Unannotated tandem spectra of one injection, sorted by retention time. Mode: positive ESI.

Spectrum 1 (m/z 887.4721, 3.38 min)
| m/z | rel. int. |
|---|---|
| 120.054 | 8 |
| 136.051 | 8 |
| 155.059 | 10 |
| 183.129 | 12 |
| 211.127 | 8 |
| 217.117 | 7 |
| 229.138 | 12 |
| 233.113 | 9 |
| 240.154 | 4 |
| 245.113 | 10 |
| 252.120 | 9 |
| 261.109 | 12 |
| 263.124 | 10 |
| 268.153 | 5 |
| 326.196 | 5 |
| 337.214 | 38 |
| 338.217 | 7 |
| 341.171 | 4 |
| 360.184 | 4 |
| 365.210 | 55 |
| 366.213 | 12 |
| 383.221 | 37 |
| 384.225 | 7 |
| 399.194 | 4 |
| 408.185 | 6 |
| 480.278 | 55 |
| 481.280 | 14 |
| 505.240 | 4 |
| 512.285 | 4 |
| 627.351 | 20 |
| 628.354 | 8 |
| 724.399 | 4 |
| 744.412 | 7 |
| 772.406 | 12 |
| 773.407 | 7 |
| 887.471 | 100 |

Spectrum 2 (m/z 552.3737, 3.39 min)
| m/z | rel. int. |
|---|---|
| 70.032 | 14 |
| 86.066 | 8 |
| 126.029 | 3 |
| 183.129 | 44 |
| 184.132 | 5 |
| 211.126 | 50 |
| 212.130 | 8 |
| 229.138 | 100 |
| 230.142 | 16 |
| 306.206 | 4 |
| 324.217 | 9 |
| 325.221 | 2 |
| 342.229 | 5 |
| 439.286 | 3 |
| 552.373 | 7 |

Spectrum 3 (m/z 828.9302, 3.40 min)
| m/z | rel. int. |
|---|---|
| 115.059 | 6 |
| 120.055 | 4 |
| 147.053 | 3 |
| 181.078 | 3 |
| 183.130 | 4 |
| 198.105 | 4 |
| 209.075 | 4 |
| 226.102 | 17 |
| 244.114 | 24 |
| 245.115 | 6 |
| 263.125 | 2 |
| 296.148 | 3 |
| 323.159 | 7 |
| 324.151 | 3 |
| 341.172 | 100 |
| 342.176 | 19 |
| 343.177 | 3 |
| 377.211 | 3 |
| 395.221 | 7 |
| 406.201 | 8 |
| 408.254 | 3 |
| 434.197 | 19 |
| 435.201 | 5 |
| 436.251 | 7 |
| 488.246 | 6 |
| 526.266 | 11 |
| 527.269 | 4 |
| 531.254 | 9 |
| 532.256 | 2 |
| 616.344 | 6 |
| 644.339 | 10 |
| 645.342 | 9 |
| 646.347 | 4 |
| 673.338 | 23 |
| 674.342 | 10 |
| 675.341 | 3 |

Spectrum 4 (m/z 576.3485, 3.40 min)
| m/z | rel. int. |
|---|---|
| 70.032 | 21 |
| 86.066 | 35 |
| 115.060 | 8 |
| 120.054 | 8 |
| 127.061 | 12 |
| 129.077 | 8 |
| 155.058 | 15 |
| 183.129 | 34 |
| 199.125 | 6 |
| 211.127 | 26 |
| 231.154 | 48 |
| 232.159 | 8 |
| 263.125 | 12 |
| 324.216 | 6 |
| 331.183 | 13 |
| 342.193 | 19 |
| 342.696 | 9 |
| 356.192 | 11 |
| 356.692 | 7 |
| 390.722 | 41 |
| 391.223 | 25 |
| 391.725 | 7 |
| 404.720 | 100 |
| 405.221 | 60 |
| 405.721 | 18 |
| 410.245 | 12 |
| 441.302 | 8 |
| 447.266 | 23 |
| 447.767 | 21 |
| 461.266 | 39 |
| 461.765 | 14 |
| 462.269 | 7 |
| 503.807 | 6 |
| 517.806 | 8 |
| 518.309 | 8 |
| 574.357 | 53 |

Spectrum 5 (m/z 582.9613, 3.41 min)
| m/z | rel. int. |
|---|---|
| 70.032 | 17 |
| 84.050 | 6 |
| 86.066 | 5 |
| 110.044 | 28 |
| 115.061 | 6 |
| 116.044 | 4 |
| 120.054 | 11 |
| 129.077 | 23 |
| 136.051 | 12 |
| 155.067 | 4 |
| 166.064 | 12 |
| 169.113 | 23 |
| 181.078 | 6 |
| 183.128 | 7 |
| 197.109 | 14 |
| 209.074 | 5 |
| 211.125 | 5 |
| 217.117 | 12 |
| 226.138 | 24 |
| 229.138 | 6 |
| 245.112 | 10 |
| 248.137 | 5 |
| 261.110 | 5 |
| 263.125 | 100 |
| 264.129 | 18 |
| 266.147 | 14 |
| 320.156 | 5 |
| 326.161 | 13 |
| 371.680 | 6 |
| 377.186 | 6 |
| 389.209 | 5 |
| 395.198 | 7 |
| 489.228 | 5 |
| 526.241 | 10 |
| 579.789 | 5 |
| 580.291 | 4 |

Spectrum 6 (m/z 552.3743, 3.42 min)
| m/z | rel. int. |
|---|---|
| 70.032 | 19 |
| 86.066 | 10 |
| 110.043 | 2 |
| 115.060 | 3 |
| 120.055 | 3 |
| 126.030 | 4 |
| 127.062 | 2 |
| 129.077 | 5 |
| 136.051 | 3 |
| 181.077 | 3 |
| 183.129 | 45 |
| 184.132 | 6 |
| 209.074 | 3 |
| 211.127 | 52 |
| 212.129 | 8 |
| 226.102 | 4 |
| 226.138 | 3 |
| 229.138 | 100 |
| 230.141 | 12 |
| 244.114 | 6 |
| 263.124 | 3 |
| 306.206 | 5 |
| 324.217 | 8 |
| 325.222 | 2 |
| 341.171 | 3 |
| 342.228 | 6 |
| 439.284 | 3 |
| 552.373 | 7 |

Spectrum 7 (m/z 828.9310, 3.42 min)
| m/z | rel. int. |
|---|---|
| 70.032 | 3 |
| 115.060 | 5 |
| 120.054 | 4 |
| 147.053 | 3 |
| 181.077 | 2 |
| 183.130 | 3 |
| 198.106 | 4 |
| 209.074 | 5 |
| 226.102 | 19 |
| 227.104 | 3 |
| 244.114 | 28 |
| 245.116 | 5 |
| 296.148 | 3 |
| 323.161 | 6 |
| 341.172 | 100 |
| 342.175 | 22 |
| 343.178 | 3 |
| 377.210 | 3 |
| 395.221 | 7 |
| 406.202 | 6 |
| 408.254 | 3 |
| 434.198 | 21 |
| 435.201 | 5 |
| 436.250 | 6 |
| 488.248 | 5 |
| 526.266 | 12 |
| 527.270 | 4 |
| 531.253 | 7 |
| 616.344 | 6 |
| 617.345 | 3 |
| 644.341 | 9 |
| 645.343 | 11 |
| 646.346 | 3 |
| 673.340 | 26 |
| 674.341 | 9 |
| 675.340 | 3 |

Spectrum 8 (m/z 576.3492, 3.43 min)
| m/z | rel. int. |
|---|---|
| 70.032 | 35 |
| 86.066 | 49 |
| 110.045 | 11 |
| 115.060 | 11 |
| 120.055 | 12 |
| 127.061 | 16 |
| 129.077 | 16 |
| 136.051 | 11 |
| 143.057 | 9 |
| 155.060 | 27 |
| 169.113 | 11 |
| 183.128 | 47 |
| 211.127 | 21 |
| 229.138 | 14 |
| 231.154 | 56 |
| 232.158 | 10 |
| 263.125 | 18 |
| 331.184 | 12 |
| 342.194 | 24 |
| 342.694 | 13 |
| 356.191 | 17 |
| 390.722 | 51 |
| 391.223 | 30 |
| 404.720 | 100 |
| 405.221 | 71 |
| 405.722 | 15 |
| 410.242 | 17 |
| 441.301 | 10 |
| 447.266 | 28 |
| 447.768 | 19 |
| 461.263 | 31 |
| 461.765 | 14 |
| 462.268 | 8 |
| 467.269 | 10 |
| 518.307 | 9 |
| 574.354 | 21 |

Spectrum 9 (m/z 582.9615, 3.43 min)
| m/z | rel. int. |
|---|---|
| 70.032 | 20 |
| 84.050 | 7 |
| 86.066 | 6 |
| 110.044 | 30 |
| 115.059 | 6 |
| 120.055 | 10 |
| 129.077 | 19 |
| 136.050 | 10 |
| 166.064 | 12 |
| 169.112 | 21 |
| 181.078 | 7 |
| 183.129 | 10 |
| 197.109 | 11 |
| 209.076 | 6 |
| 211.128 | 10 |
| 217.117 | 13 |
| 226.139 | 19 |
| 229.139 | 6 |
| 233.114 | 5 |
| 245.114 | 9 |
| 248.136 | 5 |
| 261.108 | 5 |
| 263.125 | 100 |
| 264.128 | 18 |
| 266.148 | 13 |
| 320.152 | 6 |
| 326.160 | 10 |
| 371.198 | 5 |
| 371.681 | 9 |
| 376.216 | 4 |
| 377.186 | 8 |
| 389.211 | 6 |
| 395.196 | 10 |
| 526.242 | 8 |
| 527.242 | 4 |
| 579.789 | 4 |

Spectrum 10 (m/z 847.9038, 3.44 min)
| m/z | rel. int. |
|---|---|
| 70.032 | 4 |
| 115.060 | 5 |
| 120.054 | 3 |
| 171.056 | 3 |
| 181.077 | 4 |
| 183.128 | 3 |
| 189.066 | 4 |
| 209.075 | 6 |
| 226.102 | 9 |
| 227.088 | 3 |
| 244.115 | 5 |
| 263.125 | 9 |
| 323.162 | 5 |
| 341.173 | 16 |
| 342.176 | 3 |
| 406.201 | 3 |
| 434.198 | 9 |
| 526.237 | 4 |
| 531.254 | 3 |
| 590.279 | 4 |
| 631.307 | 4 |
| 631.803 | 3 |
| 644.337 | 3 |
| 663.816 | 11 |
| 664.316 | 7 |
| 664.819 | 5 |
| 677.813 | 8 |
| 678.315 | 6 |
| 678.818 | 3 |
| 783.872 | 6 |
| 784.372 | 5 |
| 825.895 | 4 |
| 826.397 | 3 |
| 839.392 | 7 |
| 839.892 | 9 |
| 847.903 | 100 |

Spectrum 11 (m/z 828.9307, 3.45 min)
| m/z | rel. int. |
|---|---|
| 70.032 | 3 |
| 115.060 | 6 |
| 120.054 | 5 |
| 147.054 | 4 |
| 181.078 | 3 |
| 183.129 | 4 |
| 198.105 | 3 |
| 209.075 | 6 |
| 226.102 | 19 |
| 227.104 | 3 |
| 244.114 | 29 |
| 245.116 | 6 |
| 296.148 | 3 |
| 306.133 | 3 |
| 323.160 | 7 |
| 341.173 | 100 |
| 342.175 | 21 |
| 343.178 | 4 |
| 377.209 | 3 |
| 395.221 | 8 |
| 406.201 | 8 |
| 408.254 | 3 |
| 434.198 | 22 |
| 435.202 | 6 |
| 436.250 | 7 |
| 488.245 | 6 |
| 526.267 | 12 |
| 527.269 | 4 |
| 531.254 | 8 |
| 616.345 | 6 |
| 644.340 | 9 |
| 645.343 | 10 |
| 646.344 | 4 |
| 673.340 | 20 |
| 674.341 | 9 |
| 675.337 | 3 |

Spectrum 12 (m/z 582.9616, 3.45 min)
| m/z | rel. int. |
|---|---|
| 70.032 | 17 |
| 84.050 | 4 |
| 86.066 | 4 |
| 110.044 | 21 |
| 115.059 | 4 |
| 120.054 | 8 |
| 129.077 | 14 |
| 136.051 | 7 |
| 155.066 | 3 |
| 166.064 | 8 |
| 169.112 | 16 |
| 181.076 | 5 |
| 183.129 | 10 |
| 197.110 | 11 |
| 209.074 | 5 |
| 211.127 | 18 |
| 217.116 | 10 |
| 226.139 | 16 |
| 229.138 | 7 |
| 245.113 | 7 |
| 248.137 | 4 |
| 261.107 | 4 |
| 263.125 | 100 |
| 264.127 | 19 |
| 266.147 | 12 |
| 320.153 | 4 |
| 324.218 | 4 |
| 326.161 | 8 |
| 360.185 | 3 |
| 371.680 | 5 |
| 376.214 | 5 |
| 377.186 | 7 |
| 389.210 | 4 |
| 395.199 | 6 |
| 526.241 | 7 |
| 579.788 | 3 |

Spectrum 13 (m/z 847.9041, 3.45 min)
| m/z | rel. int. |
|---|---|
| 70.032 | 5 |
| 86.065 | 4 |
| 115.059 | 7 |
| 120.054 | 6 |
| 127.061 | 3 |
| 136.053 | 4 |
| 155.059 | 5 |
| 171.056 | 7 |
| 181.078 | 5 |
| 183.129 | 4 |
| 189.069 | 4 |
| 199.091 | 3 |
| 209.075 | 5 |
| 226.103 | 9 |
| 227.086 | 4 |
| 229.137 | 4 |
| 244.115 | 5 |
| 263.125 | 8 |
| 323.162 | 4 |
| 341.171 | 15 |
| 342.172 | 3 |
| 360.184 | 4 |
| 406.203 | 3 |
| 434.198 | 7 |
| 526.239 | 4 |
| 590.282 | 4 |
| 604.280 | 4 |
| 663.813 | 9 |
| 664.317 | 8 |
| 664.819 | 5 |
| 677.809 | 9 |
| 678.315 | 6 |
| 783.870 | 4 |
| 839.394 | 6 |
| 839.897 | 6 |
| 847.903 | 100 |

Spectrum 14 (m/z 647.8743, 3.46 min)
| m/z | rel. int. |
|---|---|
| 70.032 | 10 |
| 86.066 | 6 |
| 110.043 | 3 |
| 115.060 | 5 |
| 120.054 | 9 |
| 126.030 | 4 |
| 129.078 | 8 |
| 136.052 | 5 |
| 155.058 | 8 |
| 166.065 | 3 |
| 169.112 | 9 |
| 171.054 | 6 |
| 183.130 | 11 |
| 195.094 | 7 |
| 197.108 | 6 |
| 207.096 | 3 |
| 211.125 | 9 |
| 226.102 | 3 |
| 226.137 | 3 |
| 229.140 | 8 |
| 230.097 | 3 |
| 263.125 | 65 |
| 264.128 | 12 |
| 294.171 | 3 |
| 296.184 | 7 |
| 312.180 | 5 |
| 313.139 | 3 |
| 360.183 | 100 |
| 361.187 | 25 |
| 362.191 | 3 |
| 440.245 | 8 |
| 523.284 | 9 |
| 524.283 | 3 |
| 535.759 | 3 |
| 541.296 | 17 |
| 542.295 | 4 |

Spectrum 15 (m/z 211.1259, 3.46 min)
| m/z | rel. int. |
|---|---|
| 70.032 | 70 |
| 72.013 | 13 |
| 82.034 | 6 |
| 86.065 | 15 |
| 91.028 | 6 |
| 98.030 | 65 |
| 109.047 | 6 |
| 110.043 | 5 |
| 114.064 | 35 |
| 120.055 | 9 |
| 122.998 | 7 |
| 126.051 | 7 |
| 127.060 | 12 |
| 130.976 | 7 |
| 134.997 | 7 |
| 137.044 | 7 |
| 138.103 | 100 |
| 140.121 | 6 |
| 153.043 | 19 |
| 154.051 | 60 |
| 155.055 | 14 |
| 155.132 | 19 |
| 166.102 | 8 |
| 183.128 | 28 |
| 194.102 | 7 |
| 209.107 | 5 |
| 211.126 | 59 |

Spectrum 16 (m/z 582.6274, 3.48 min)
| m/z | rel. int. |
|---|---|
| 70.032 | 16 |
| 86.066 | 4 |
| 110.044 | 13 |
| 120.054 | 7 |
| 129.077 | 11 |
| 136.052 | 5 |
| 166.065 | 6 |
| 169.112 | 13 |
| 181.077 | 5 |
| 183.129 | 10 |
| 197.111 | 7 |
| 209.073 | 4 |
| 211.127 | 21 |
| 217.116 | 7 |
| 226.138 | 11 |
| 229.138 | 4 |
| 233.114 | 3 |
| 245.112 | 4 |
| 261.110 | 3 |
| 263.125 | 100 |
| 264.128 | 15 |
| 266.147 | 8 |
| 324.218 | 7 |
| 326.161 | 7 |
| 371.680 | 4 |
| 372.173 | 3 |
| 376.213 | 3 |
| 377.185 | 4 |
| 395.196 | 4 |
| 420.205 | 4 |
| 499.740 | 6 |
| 500.241 | 6 |
| 526.242 | 5 |
| 527.245 | 3 |
| 580.256 | 7 |
| 580.761 | 4 |

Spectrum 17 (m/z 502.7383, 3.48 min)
| m/z | rel. int. |
|---|---|
| 70.032 | 8 |
| 120.054 | 71 |
| 121.058 | 6 |
| 213.106 | 5 |
| 263.126 | 6 |
| 287.125 | 14 |
| 309.141 | 8 |
| 323.158 | 13 |
| 323.660 | 6 |
| 332.163 | 6 |
| 349.655 | 11 |
| 358.660 | 21 |
| 359.160 | 8 |
| 371.667 | 14 |
| 372.170 | 7 |
| 380.672 | 19 |
| 381.174 | 8 |
| 384.183 | 10 |
| 396.695 | 13 |
| 397.195 | 13 |
| 407.188 | 53 |
| 407.688 | 29 |
| 408.190 | 8 |
| 420.149 | 7 |
| 420.195 | 20 |
| 420.698 | 12 |
| 429.202 | 91 |
| 429.704 | 54 |
| 430.203 | 18 |
| 474.198 | 12 |
| 480.723 | 21 |
| 481.226 | 15 |
| 481.726 | 5 |
| 493.732 | 10 |
| 494.232 | 6 |
| 502.737 | 100 |

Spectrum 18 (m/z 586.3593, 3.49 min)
| m/z | rel. int. |
|---|---|
| 70.032 | 24 |
| 84.050 | 6 |
| 86.066 | 7 |
| 110.044 | 26 |
| 115.059 | 6 |
| 120.055 | 12 |
| 127.061 | 4 |
| 129.076 | 19 |
| 136.051 | 10 |
| 155.063 | 6 |
| 166.064 | 5 |
| 169.112 | 21 |
| 171.055 | 4 |
| 181.077 | 7 |
| 183.129 | 27 |
| 195.094 | 3 |
| 197.109 | 8 |
| 209.074 | 4 |
| 211.127 | 37 |
| 212.130 | 6 |
| 217.117 | 7 |
| 226.139 | 21 |
| 227.141 | 3 |
| 233.112 | 4 |
| 245.112 | 6 |
| 248.135 | 4 |
| 254.135 | 4 |
| 263.125 | 100 |
| 264.129 | 28 |
| 266.147 | 10 |
| 324.217 | 6 |
| 326.161 | 7 |
| 376.215 | 4 |
| 377.183 | 7 |
| 395.198 | 5 |
| 586.362 | 5 |

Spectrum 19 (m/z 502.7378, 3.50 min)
| m/z | rel. int. |
|---|---|
| 70.032 | 14 |
| 120.054 | 80 |
| 121.058 | 7 |
| 167.060 | 11 |
| 169.113 | 7 |
| 263.125 | 9 |
| 287.127 | 14 |
| 309.140 | 10 |
| 323.158 | 19 |
| 323.657 | 8 |
| 349.654 | 12 |
| 358.660 | 18 |
| 359.161 | 8 |
| 371.668 | 15 |
| 372.170 | 7 |
| 380.674 | 22 |
| 381.175 | 8 |
| 384.185 | 9 |
| 396.694 | 21 |
| 397.196 | 11 |
| 398.186 | 6 |
| 406.201 | 7 |
| 407.188 | 54 |
| 407.689 | 34 |
| 408.192 | 10 |
| 420.195 | 22 |
| 420.698 | 13 |
| 429.201 | 99 |
| 429.704 | 54 |
| 430.204 | 17 |
| 474.199 | 13 |
| 480.724 | 24 |
| 481.224 | 14 |
| 493.731 | 14 |
| 494.235 | 9 |
| 502.738 | 100 |

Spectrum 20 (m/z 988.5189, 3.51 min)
| m/z | rel. int. |
|---|---|
| 70.033 | 1 |
| 86.065 | 1 |
| 120.054 | 1 |
| 127.061 | 1 |
| 136.051 | 1 |
| 155.058 | 1 |
| 169.112 | 1 |
| 171.055 | 1 |
| 189.067 | 1 |
| 197.110 | 1 |
| 226.104 | 1 |
| 263.126 | 6 |
| 264.129 | 1 |
| 360.183 | 30 |
| 361.186 | 8 |
| 362.188 | 2 |
| 381.206 | 1 |
| 409.203 | 3 |
| 410.206 | 1 |
| 480.279 | 1 |
| 481.240 | 1 |
| 508.275 | 5 |
| 509.276 | 1 |
| 607.345 | 2 |
| 608.350 | 1 |
| 841.449 | 2 |
| 842.451 | 1 |
| 944.485 | 1 |
| 945.490 | 1 |
| 960.458 | 7 |
| 961.458 | 5 |
| 962.458 | 2 |
| 988.517 | 100 |

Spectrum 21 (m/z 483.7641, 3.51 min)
| m/z | rel. int. |
|---|---|
| 70.032 | 53 |
| 84.049 | 6 |
| 86.066 | 9 |
| 110.044 | 11 |
| 115.059 | 6 |
| 120.054 | 19 |
| 129.076 | 9 |
| 136.050 | 6 |
| 140.047 | 20 |
| 166.065 | 7 |
| 169.112 | 81 |
| 170.114 | 9 |
| 183.129 | 9 |
| 185.072 | 12 |
| 195.093 | 7 |
| 197.110 | 68 |
| 198.113 | 9 |
| 263.125 | 100 |
| 264.127 | 25 |
| 266.101 | 8 |
| 292.117 | 17 |
| 294.167 | 6 |
| 296.184 | 57 |
| 297.186 | 14 |
| 310.128 | 31 |
| 360.183 | 79 |
| 361.183 | 22 |
| 367.261 | 13 |
| 381.205 | 24 |
| 393.243 | 18 |
| 395.257 | 66 |
| 396.259 | 18 |
| 409.200 | 36 |
| 410.203 | 7 |
| 464.320 | 6 |
| 480.274 | 7 |

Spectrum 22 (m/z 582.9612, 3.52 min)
| m/z | rel. int. |
|---|---|
| 70.032 | 19 |
| 84.049 | 6 |
| 86.065 | 6 |
| 102.027 | 4 |
| 110.044 | 26 |
| 115.060 | 5 |
| 120.054 | 11 |
| 129.076 | 14 |
| 136.052 | 9 |
| 155.066 | 5 |
| 166.065 | 9 |
| 169.112 | 17 |
| 171.056 | 5 |
| 181.078 | 6 |
| 183.129 | 5 |
| 197.111 | 12 |
| 209.074 | 6 |
| 211.127 | 7 |
| 217.116 | 7 |
| 226.138 | 21 |
| 227.086 | 4 |
| 245.114 | 9 |
| 263.125 | 100 |
| 264.127 | 16 |
| 265.128 | 4 |
| 266.147 | 11 |
| 320.153 | 6 |
| 326.160 | 14 |
| 371.197 | 4 |
| 371.681 | 7 |
| 372.180 | 5 |
| 377.187 | 6 |
| 389.212 | 5 |
| 395.197 | 11 |
| 526.239 | 7 |
| 579.792 | 6 |

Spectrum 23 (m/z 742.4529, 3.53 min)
| m/z | rel. int. |
|---|---|
| 70.032 | 13 |
| 86.066 | 11 |
| 120.054 | 13 |
| 127.061 | 23 |
| 155.059 | 56 |
| 183.129 | 90 |
| 184.132 | 10 |
| 211.127 | 100 |
| 212.129 | 13 |
| 217.116 | 15 |
| 223.128 | 8 |
| 227.159 | 6 |
| 231.154 | 31 |
| 245.113 | 16 |
| 263.125 | 10 |
| 274.141 | 11 |
| 284.127 | 27 |
| 302.138 | 26 |
| 324.218 | 40 |
| 325.220 | 9 |
| 358.204 | 6 |
| 370.204 | 11 |
| 371.201 | 16 |
| 399.196 | 29 |
| 400.198 | 7 |
| 441.302 | 76 |
| 442.304 | 21 |
| 484.288 | 24 |
| 485.292 | 7 |
| 512.282 | 26 |
| 513.287 | 9 |
| 597.376 | 16 |
| 598.380 | 7 |
| 625.371 | 26 |
| 626.372 | 12 |
| 742.451 | 29 |

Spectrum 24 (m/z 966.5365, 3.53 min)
| m/z | rel. int. |
|---|---|
| 169.112 | 3 |
| 263.125 | 17 |
| 264.128 | 4 |
| 310.129 | 3 |
| 360.183 | 100 |
| 361.186 | 21 |
| 362.191 | 3 |
| 381.206 | 6 |
| 409.202 | 17 |
| 410.203 | 4 |
| 459.256 | 3 |
| 480.279 | 5 |
| 508.273 | 20 |
| 509.276 | 5 |
| 607.344 | 7 |
| 608.348 | 2 |

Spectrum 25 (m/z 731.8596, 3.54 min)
| m/z | rel. int. |
|---|---|
| 70.032 | 10 |
| 120.055 | 5 |
| 129.077 | 5 |
| 136.052 | 3 |
| 166.065 | 10 |
| 169.111 | 3 |
| 171.056 | 3 |
| 181.077 | 5 |
| 189.067 | 3 |
| 197.109 | 3 |
| 209.074 | 5 |
| 217.117 | 19 |
| 218.119 | 3 |
| 226.139 | 23 |
| 227.141 | 3 |
| 245.113 | 4 |
| 263.125 | 100 |
| 264.129 | 21 |
| 265.131 | 2 |
| 326.160 | 6 |
| 340.123 | 11 |
| 360.183 | 3 |
| 374.164 | 3 |
| 389.211 | 5 |
| 392.174 | 2 |
| 459.202 | 4 |
| 470.274 | 3 |
| 487.198 | 4 |
| 489.230 | 4 |
| 585.337 | 5 |
| 588.297 | 3 |
| 622.027 | 5 |
| 644.013 | 5 |
| 686.388 | 2 |
| 714.384 | 18 |
| 715.385 | 7 |

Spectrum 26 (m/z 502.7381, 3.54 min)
| m/z | rel. int. |
|---|---|
| 70.032 | 39 |
| 86.066 | 12 |
| 110.044 | 12 |
| 120.054 | 64 |
| 129.077 | 14 |
| 136.050 | 12 |
| 159.068 | 15 |
| 167.060 | 48 |
| 169.113 | 14 |
| 183.129 | 54 |
| 188.051 | 19 |
| 205.079 | 17 |
| 211.127 | 16 |
| 213.142 | 12 |
| 229.138 | 19 |
| 238.103 | 12 |
| 263.126 | 26 |
| 266.101 | 59 |
| 302.138 | 100 |
| 303.141 | 18 |
| 351.194 | 80 |
| 352.193 | 16 |
| 358.657 | 12 |
| 379.188 | 29 |
| 380.674 | 12 |
| 382.133 | 12 |
| 398.179 | 13 |
| 407.188 | 26 |
| 420.200 | 28 |
| 420.702 | 14 |
| 429.202 | 46 |
| 429.704 | 23 |
| 450.265 | 11 |
| 478.262 | 18 |
| 480.727 | 14 |
| 502.737 | 34 |

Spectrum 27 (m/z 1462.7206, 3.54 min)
| m/z | rel. int. |
|---|---|
| 129.077 | 4 |
| 217.117 | 3 |
| 226.138 | 52 |
| 227.141 | 6 |
| 245.113 | 3 |
| 263.126 | 5 |
| 326.162 | 3 |
| 340.126 | 3 |
| 360.183 | 5 |
| 389.211 | 7 |
| 390.211 | 3 |
| 470.277 | 7 |
| 487.199 | 6 |
| 489.226 | 4 |
| 585.332 | 3 |
| 588.302 | 7 |
| 589.306 | 3 |
| 633.336 | 3 |
| 712.351 | 5 |
| 714.383 | 11 |
| 715.383 | 4 |
| 751.368 | 6 |
| 752.369 | 3 |
| 847.421 | 7 |
| 848.434 | 4 |
| 857.407 | 6 |
| 858.404 | 3 |
| 875.417 | 39 |
| 876.417 | 17 |
| 877.422 | 5 |
| 976.516 | 8 |
| 977.525 | 3 |
| 1028.518 | 3 |
| 1200.584 | 10 |
| 1201.584 | 6 |
| 1462.719 | 100 |

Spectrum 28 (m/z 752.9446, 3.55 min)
| m/z | rel. int. |
|---|---|
| 70.032 | 3 |
| 183.129 | 2 |
| 195.094 | 3 |
| 197.109 | 2 |
| 211.127 | 3 |
| 263.125 | 36 |
| 264.129 | 5 |
| 308.187 | 3 |
| 360.183 | 100 |
| 361.186 | 24 |
| 362.189 | 4 |
| 409.238 | 2 |
| 459.255 | 2 |
| 537.305 | 2 |
| 638.351 | 4 |
| 751.438 | 6 |

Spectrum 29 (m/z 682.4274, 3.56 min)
| m/z | rel. int. |
|---|---|
| 70.032 | 27 |
| 86.066 | 63 |
| 169.113 | 13 |
| 183.129 | 54 |
| 185.145 | 91 |
| 211.126 | 57 |
| 213.142 | 51 |
| 217.065 | 18 |
| 229.138 | 74 |
| 231.154 | 100 |
| 232.156 | 18 |
| 245.111 | 16 |
| 263.124 | 25 |
| 270.169 | 14 |
| 324.218 | 25 |
| 360.184 | 24 |
| 404.720 | 32 |
| 441.302 | 50 |
| 442.302 | 14 |
| 448.271 | 14 |
| 454.255 | 14 |
| 461.264 | 35 |
| 461.766 | 17 |
| 462.270 | 24 |
| 496.802 | 16 |
| 510.800 | 80 |
| 511.302 | 57 |
| 511.801 | 18 |
| 517.808 | 16 |
| 553.345 | 21 |
| 553.848 | 16 |
| 567.342 | 48 |
| 567.845 | 41 |
| 568.348 | 21 |
| 623.886 | 21 |
| 624.388 | 22 |

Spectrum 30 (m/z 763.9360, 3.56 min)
| m/z | rel. int. |
|---|---|
| 70.032 | 6 |
| 86.066 | 4 |
| 120.055 | 3 |
| 126.029 | 4 |
| 169.112 | 2 |
| 171.055 | 2 |
| 183.129 | 16 |
| 184.132 | 2 |
| 195.094 | 3 |
| 211.127 | 15 |
| 212.127 | 3 |
| 263.125 | 29 |
| 264.129 | 5 |
| 308.184 | 4 |
| 360.183 | 100 |
| 361.186 | 22 |
| 362.187 | 3 |
| 382.166 | 5 |
| 459.257 | 3 |
| 638.351 | 2 |
| 658.865 | 4 |
| 659.363 | 2 |
| 707.392 | 35 |
| 707.894 | 33 |
| 708.395 | 17 |
| 708.896 | 6 |
| 751.437 | 2 |
| 763.935 | 16 |

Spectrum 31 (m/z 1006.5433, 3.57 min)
| m/z | rel. int. |
|---|---|
| 70.031 | 6 |
| 86.066 | 7 |
| 115.059 | 6 |
| 120.055 | 6 |
| 171.055 | 6 |
| 183.128 | 7 |
| 189.067 | 11 |
| 205.080 | 5 |
| 263.124 | 7 |
| 266.099 | 9 |
| 302.137 | 59 |
| 303.142 | 17 |
| 327.191 | 6 |
| 351.194 | 62 |
| 352.198 | 14 |
| 360.183 | 17 |
| 361.187 | 6 |
| 379.190 | 62 |
| 380.192 | 15 |
| 382.134 | 6 |
| 399.164 | 6 |
| 416.186 | 30 |
| 417.189 | 10 |
| 450.266 | 30 |
| 451.269 | 7 |
| 478.262 | 100 |
| 479.265 | 29 |
| 529.274 | 9 |
| 591.350 | 30 |
| 592.352 | 12 |
| 705.390 | 11 |
| 706.394 | 6 |
| 736.367 | 6 |
| 960.454 | 6 |
| 1002.565 | 5 |
| 1003.552 | 5 |

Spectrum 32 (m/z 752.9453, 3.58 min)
| m/z | rel. int. |
|---|---|
| 70.032 | 3 |
| 126.029 | 3 |
| 183.129 | 3 |
| 195.094 | 3 |
| 197.110 | 2 |
| 211.126 | 3 |
| 263.125 | 37 |
| 264.129 | 6 |
| 308.186 | 3 |
| 360.183 | 100 |
| 361.186 | 25 |
| 362.190 | 3 |
| 409.238 | 2 |
| 459.256 | 3 |
| 537.301 | 2 |
| 638.352 | 5 |
| 751.438 | 5 |

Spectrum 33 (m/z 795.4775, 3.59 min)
| m/z | rel. int. |
|---|---|
| 70.032 | 26 |
| 86.066 | 37 |
| 169.112 | 21 |
| 181.078 | 16 |
| 183.130 | 42 |
| 197.110 | 17 |
| 199.089 | 34 |
| 209.074 | 31 |
| 211.127 | 51 |
| 227.086 | 27 |
| 231.154 | 93 |
| 232.157 | 15 |
| 280.153 | 55 |
| 308.150 | 24 |
| 324.218 | 25 |
| 326.161 | 41 |
| 393.244 | 46 |
| 394.246 | 13 |
| 421.239 | 37 |
| 439.251 | 40 |
| 441.302 | 65 |
| 442.306 | 23 |
| 478.263 | 29 |
| 496.273 | 25 |
| 552.318 | 20 |
| 566.317 | 27 |
| 566.820 | 19 |
| 614.844 | 24 |
| 615.346 | 22 |
| 624.350 | 15 |
| 680.392 | 37 |
| 680.896 | 31 |
| 681.395 | 16 |
| 736.938 | 25 |
| 737.436 | 29 |
| 795.478 | 100 |

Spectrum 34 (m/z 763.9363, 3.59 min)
| m/z | rel. int. |
|---|---|
| 70.032 | 7 |
| 86.065 | 4 |
| 120.054 | 2 |
| 126.029 | 4 |
| 183.130 | 19 |
| 184.132 | 3 |
| 195.093 | 4 |
| 211.127 | 19 |
| 212.129 | 3 |
| 263.125 | 28 |
| 264.128 | 5 |
| 308.185 | 5 |
| 360.183 | 100 |
| 361.186 | 26 |
| 362.190 | 3 |
| 382.166 | 5 |
| 409.238 | 2 |
| 421.274 | 2 |
| 459.257 | 3 |
| 658.865 | 4 |
| 659.365 | 3 |
| 707.393 | 43 |
| 707.893 | 36 |
| 708.395 | 20 |
| 708.895 | 6 |
| 751.438 | 2 |
| 763.935 | 19 |

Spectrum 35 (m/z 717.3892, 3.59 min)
| m/z | rel. int. |
|---|---|
| 70.032 | 11 |
| 86.066 | 10 |
| 120.055 | 9 |
| 127.061 | 5 |
| 155.061 | 5 |
| 169.112 | 25 |
| 171.055 | 6 |
| 189.068 | 19 |
| 197.109 | 9 |
| 227.087 | 5 |
| 229.138 | 5 |
| 245.098 | 100 |
| 246.102 | 13 |
| 263.125 | 7 |
| 268.190 | 5 |
| 292.117 | 7 |
| 296.184 | 7 |
| 310.128 | 17 |
| 342.172 | 14 |
| 355.152 | 6 |
| 381.206 | 27 |
| 382.211 | 5 |
| 409.201 | 52 |
| 410.206 | 16 |
| 427.264 | 5 |
| 455.260 | 18 |
| 456.265 | 5 |
| 472.289 | 6 |
| 480.277 | 14 |
| 508.273 | 46 |
| 509.277 | 14 |
| 555.324 | 10 |
| 583.324 | 52 |
| 584.324 | 19 |
| 607.344 | 12 |
| 682.394 | 7 |

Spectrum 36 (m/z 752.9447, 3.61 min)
| m/z | rel. int. |
|---|---|
| 70.032 | 2 |
| 195.093 | 2 |
| 197.110 | 3 |
| 211.126 | 2 |
| 263.125 | 34 |
| 264.128 | 6 |
| 308.186 | 2 |
| 360.183 | 100 |
| 361.186 | 25 |
| 362.189 | 4 |
| 459.255 | 3 |
| 638.351 | 4 |
| 751.437 | 6 |

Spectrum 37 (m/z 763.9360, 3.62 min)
| m/z | rel. int. |
|---|---|
| 70.032 | 7 |
| 86.066 | 5 |
| 98.030 | 2 |
| 120.054 | 3 |
| 126.029 | 4 |
| 171.056 | 2 |
| 183.129 | 18 |
| 184.132 | 3 |
| 189.068 | 2 |
| 195.094 | 5 |
| 197.109 | 3 |
| 211.126 | 23 |
| 212.129 | 3 |
| 263.125 | 30 |
| 264.128 | 4 |
| 308.187 | 4 |
| 360.183 | 100 |
| 361.187 | 22 |
| 362.191 | 3 |
| 382.168 | 6 |
| 459.255 | 3 |
| 527.795 | 4 |
| 584.339 | 2 |
| 658.864 | 4 |
| 659.364 | 4 |
| 659.865 | 2 |
| 707.392 | 44 |
| 707.893 | 37 |
| 708.394 | 19 |
| 708.895 | 7 |
| 751.435 | 2 |
| 763.934 | 21 |

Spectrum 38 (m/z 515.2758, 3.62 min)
| m/z | rel. int. |
|---|---|
| 70.032 | 100 |
| 84.013 | 14 |
| 84.050 | 18 |
| 86.065 | 41 |
| 98.031 | 11 |
| 110.044 | 26 |
| 116.044 | 11 |
| 120.055 | 29 |
| 127.062 | 11 |
| 129.076 | 47 |
| 136.051 | 46 |
| 141.077 | 15 |
| 169.112 | 33 |
| 183.129 | 77 |
| 197.110 | 12 |
| 211.128 | 24 |
| 217.116 | 28 |
| 226.138 | 46 |
| 231.107 | 17 |
| 233.114 | 11 |
| 245.116 | 13 |
| 263.125 | 93 |
| 264.127 | 12 |
| 268.152 | 13 |
| 337.214 | 14 |
| 360.184 | 17 |
| 401.707 | 18 |
| 451.241 | 19 |
| 451.741 | 14 |
| 465.237 | 13 |
| 473.254 | 18 |
| 473.750 | 12 |
| 477.240 | 17 |
| 477.584 | 15 |
| 477.912 | 20 |
| 478.251 | 13 |

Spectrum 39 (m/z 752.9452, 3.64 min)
| m/z | rel. int. |
|---|---|
| 70.032 | 3 |
| 126.029 | 2 |
| 195.093 | 4 |
| 197.110 | 3 |
| 211.127 | 3 |
| 263.125 | 37 |
| 264.128 | 7 |
| 308.186 | 3 |
| 360.183 | 100 |
| 361.186 | 25 |
| 362.188 | 4 |
| 409.238 | 2 |
| 459.257 | 3 |
| 537.299 | 2 |
| 638.351 | 4 |
| 751.436 | 6 |

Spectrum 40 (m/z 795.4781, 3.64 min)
| m/z | rel. int. |
|---|---|
| 70.032 | 34 |
| 72.048 | 22 |
| 86.066 | 59 |
| 120.055 | 21 |
| 136.050 | 17 |
| 155.059 | 21 |
| 169.113 | 31 |
| 171.047 | 25 |
| 181.079 | 17 |
| 183.129 | 55 |
| 189.068 | 29 |
| 197.112 | 26 |
| 199.090 | 46 |
| 209.076 | 26 |
| 211.126 | 52 |
| 227.088 | 32 |
| 231.154 | 100 |
| 263.124 | 39 |
| 280.151 | 60 |
| 308.150 | 26 |
| 324.218 | 29 |
| 326.161 | 25 |
| 393.241 | 41 |
| 421.238 | 21 |
| 439.249 | 34 |
| 441.302 | 48 |
| 442.303 | 18 |
| 478.262 | 30 |
| 496.273 | 16 |
| 552.318 | 16 |
| 566.313 | 25 |
| 566.816 | 18 |
| 680.391 | 32 |
| 680.893 | 21 |
| 737.435 | 22 |
| 795.475 | 60 |

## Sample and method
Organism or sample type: Propionibacterium sp.
MS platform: impact HD
Sample: setting: human skin isolate; material: culture extract of skin isolate; extract: SPE HLB, 100% MeOH elution; medium: TSB
Study: Human Skin Microbiome Isolates
Tags: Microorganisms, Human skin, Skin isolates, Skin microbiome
